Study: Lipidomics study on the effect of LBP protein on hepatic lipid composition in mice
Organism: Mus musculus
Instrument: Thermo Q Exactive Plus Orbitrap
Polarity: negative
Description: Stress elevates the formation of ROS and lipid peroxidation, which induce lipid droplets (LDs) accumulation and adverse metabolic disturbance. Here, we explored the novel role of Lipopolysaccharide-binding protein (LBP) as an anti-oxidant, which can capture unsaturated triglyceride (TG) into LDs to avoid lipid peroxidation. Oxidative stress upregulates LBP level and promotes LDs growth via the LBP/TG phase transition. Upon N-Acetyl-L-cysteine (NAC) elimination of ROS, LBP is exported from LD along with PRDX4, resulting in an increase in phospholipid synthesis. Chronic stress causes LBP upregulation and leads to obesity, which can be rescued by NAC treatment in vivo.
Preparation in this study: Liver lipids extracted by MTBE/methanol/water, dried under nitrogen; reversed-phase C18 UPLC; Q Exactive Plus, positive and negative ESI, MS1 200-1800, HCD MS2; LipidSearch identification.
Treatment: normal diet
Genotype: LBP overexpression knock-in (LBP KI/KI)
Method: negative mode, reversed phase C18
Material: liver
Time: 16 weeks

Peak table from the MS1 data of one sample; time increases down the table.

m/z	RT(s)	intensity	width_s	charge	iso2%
468.8321	450	5.3e4	82	-	-
312.8735	450	4.3e4	87	-	-
784.4880	451	1.3e5	15	-	-
769.4982	453	3.2e5	7	1	-
719.5307	453	9.9e4	6	-	-
837.4855	453	5.2e4	6	-	-
724.8684	453	4.5e4	113	-	-
1085.4741	454	2.7e5	7	1	-
1153.4620	454	1.8e5	6	-	-
892.5269	454	1.5e5	7	-	-
1011.4716	454	1.2e5	6	-	-
1079.4569	454	1.0e5	6	-	-
220.3785	454	9.5e4	7	-	-
821.5286	454	7.4e4	8	-	-
960.5140	454	7.2e4	6	-	-
1221.4451	454	7.0e4	6	-	-
267.1947	454	6.1e4	42	-	-
241.1790	454	4.7e4	49	-	-
275.1481	454	4.4e4	74	-	-
324.2522	454	4.3e4	34	-	-
855.4986	455	1.4e5	6	1	-
694.4264	455	1.3e5	6	-	-
300.2603	455	4.8e4	10	-	-
232.9298	455	4.5e4	38	-	-
966.5432	457	2.0e5	7	1	-
901.5371	457	1.4e5	6	-	-
845.5136	457	1.2e5	8	1	-
778.5100	457	1.1e5	6	-	-
1034.5300	457	1.1e5	5	-	-
834.5041	457	7.9e4	6	-	-
420.9035	457	7.2e4	27	-	-
307.1894	457	6.5e4	22	-	-
401.1200	457	4.0e4	45	-	-
984.5143	458	2.9e5	7	1	-
1052.5009	458	1.7e5	7	-	-
301.5436	458	1.4e5	7	-	-
607.4186	458	1.1e5	5	-	-
334.8953	458	5.1e4	109	-	-
213.0134	458	5.1e4	14	-	-
212.1354	458	4.6e4	10	-	-
